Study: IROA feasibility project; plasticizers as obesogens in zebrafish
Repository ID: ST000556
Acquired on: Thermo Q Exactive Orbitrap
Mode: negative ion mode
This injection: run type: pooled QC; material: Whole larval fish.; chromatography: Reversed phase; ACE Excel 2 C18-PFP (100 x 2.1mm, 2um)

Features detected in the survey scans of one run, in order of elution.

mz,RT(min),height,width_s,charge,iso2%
295.228,13.53,6.9e4,3,1,-
112.989,13.54,6.3e4,5,-,-
345.133,13.55,1.6e5,3,1,-
146.966,13.55,9.4e4,6,-,-
804.578,13.56,6.3e4,23,1,-
676.306,13.58,8.8e4,2,-,-
157.011,13.59,7.8e4,10,-,-
597.328,13.60,7.7e4,2,1,-
530.303,13.60,4.8e5,7,1,-
480.304,13.61,4.4e5,4,1,6
532.301,13.62,1.6e5,7,-,-
609.323,13.64,2.1e5,8,-,-
540.264,13.64,9.5e4,3,1,-
92.007,13.64,8.3e4,9,-,-
973.623,13.64,8.3e4,3,1,-
259.036,13.65,8.2e4,3,1,-
92.007,13.66,8.2e4,1,-,-
643.368,13.69,1.4e5,3,1,9
436.284,13.71,1.6e5,3,1,-
92.007,13.71,8.1e4,4,-,-
96.969,13.71,8.9e4,66,-,-
174.956,13.73,1.9e5,36,-,-
297.244,13.74,1.1e5,4,1,-
485.311,13.74,9.1e4,3,1,6
590.348,13.74,6.7e4,3,1,5
325.185,13.74,3.0e5,5,1,-
316.947,13.75,6.2e4,7,1,-
112.989,13.77,6.5e4,12,-,-
478.295,13.77,8.6e4,3,1,-
92.007,13.79,8.4e4,6,-,-
634.334,13.80,4.9e5,5,-,-
556.317,13.80,2.6e5,5,-,-
558.314,13.80,9.1e4,4,-,-
702.322,13.80,7.6e4,6,1,10
506.319,13.80,1.4e5,3,1,6
635.335,13.81,1.7e5,5,-,-
557.321,13.81,8.3e4,5,-,-
643.369,13.83,1.4e5,2,1,8
337.205,13.83,6.2e4,3,1,-
657.385,13.86,1.7e5,3,1,9
616.359,13.88,1.2e5,3,1,8
526.353,13.89,4.0e5,5,1,7
462.298,13.89,7.1e4,3,1,-
166.040,13.90,7.4e4,3,1,-
339.199,13.92,2.4e5,14,1,5
297.244,13.92,9.5e4,3,1,-
524.337,13.94,2.1e5,4,1,-
92.007,13.97,7.6e4,7,-,-
657.385,13.97,1.6e5,2,1,9
248.960,14.03,1.5e5,63,-,-
92.025,14.04,1.2e5,40,-,-
554.343,14.05,3.5e5,4,1,5
552.368,14.06,3.0e5,5,1,-
592.360,14.07,2.3e5,3,1,7
671.402,14.12,4.6e5,3,1,10
361.205,14.16,6.9e4,3,1,-
319.228,14.16,6.2e4,3,1,-
299.259,14.17,1.1e5,5,1,2
622.331,14.17,6.5e4,4,-,-
271.228,14.20,2.4e5,3,1,1
557.370,14.23,7.6e4,3,1,7
104.954,14.26,7.6e4,54,-,-
299.259,14.27,1.5e5,3,1,3
339.199,14.27,1.1e5,5,1,-
316.947,14.28,8.6e4,52,-,-
480.310,14.30,2.1e5,3,1,5
235.170,14.30,1.4e5,3,1,-
190.928,14.32,1.9e5,139,-,-
239.068,14.33,4.2e5,2,1,2
299.259,14.36,1.2e5,3,1,-
685.420,14.37,2.1e5,4,1,11
92.025,14.39,1.1e5,6,-,-
119.947,14.40,7.7e4,50,-,-
146.966,14.40,1.5e5,44,-,-
102.956,14.42,2.0e5,54,-,-
299.259,14.46,4.5e5,3,1,3
548.297,14.50,1.5e5,3,1,6
92.025,14.52,1.3e5,16,1,-
558.333,14.55,8.2e4,5,-,-
636.346,14.56,1.6e5,5,1,9
299.259,14.59,4.2e5,3,1,3
721.414,14.60,1.2e5,2,1,11
277.144,14.61,6.4e4,3,1,-
636.346,14.73,5.3e5,7,1,-
508.333,14.73,1.7e5,5,-,-
560.332,14.73,1.1e5,6,1,-
92.007,14.73,7.1e4,25,-,-
558.333,14.74,3.4e5,6,1,-
464.313,14.77,1.2e5,3,1,-
704.338,14.78,7.8e4,9,1,-
757.475,14.81,1.1e5,3,1,13
165.041,14.82,3.1e5,3,-,-
240.059,14.82,2.0e5,3,-,-
223.028,14.82,1.5e5,3,-,-
594.375,14.83,1.3e5,4,-,-
241.055,14.83,1.0e5,3,1,3
473.284,14.84,6.2e4,8,1,-
805.576,14.94,7.8e4,26,-,-
297.244,14.97,8.0e4,3,1,-
804.578,15.01,1.7e5,87,-,-
